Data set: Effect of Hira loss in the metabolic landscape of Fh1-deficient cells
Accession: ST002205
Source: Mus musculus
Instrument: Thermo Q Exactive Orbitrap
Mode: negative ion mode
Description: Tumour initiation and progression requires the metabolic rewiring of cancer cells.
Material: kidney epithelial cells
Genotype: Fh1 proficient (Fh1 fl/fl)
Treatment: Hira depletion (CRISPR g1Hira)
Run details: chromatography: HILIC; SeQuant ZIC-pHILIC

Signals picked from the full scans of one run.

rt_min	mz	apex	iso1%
9.81	144.925	1.3e5	-
9.83	145.077	2.0e5	-
9.83	194.046	1.7e5	-
9.84	188.068	4.2e5	-
9.84	277.116	2.6e5	-
9.84	265.021	2.6e5	-
9.84	692.253	1.1e5	-
9.86	341.110	1.0e6	13
9.86	125.900	3.3e5	-
9.86	127.897	1.7e5	-
9.86	232.102	1.4e5	-
9.86	125.025	1.1e5	-
9.86	476.110	9.5e4	-
9.86	93.009	8.5e4	-
9.88	113.036	9.6e5	-
9.88	168.043	6.7e5	-
9.88	321.024	2.4e5	-
9.88	145.110	2.0e5	-
9.88	115.921	1.7e5	-
9.88	95.025	1.4e5	-
9.88	365.136	9.4e4	-
9.90	325.126	4.9e5	-
9.90	132.868	4.4e5	-
9.90	114.020	4.0e5	-
9.90	111.020	2.1e5	-
9.90	377.087	1.5e5	-
9.90	307.116	1.2e5	-
9.90	188.104	1.1e5	-
9.92	299.098	2.0e5	-
9.92	342.135	1.7e5	-
9.92	404.106	1.4e5	-
9.92	318.077	1.1e5	-
9.96	397.005	3.1e5	20
9.96	378.995	1.5e5	-
9.96	400.130	8.4e4	-
10.00	134.895	5.9e5	-
10.00	246.058	1.9e5	-
10.00	334.106	1.5e5	-
10.00	176.844	1.4e5	-
10.00	180.067	1.1e5	-
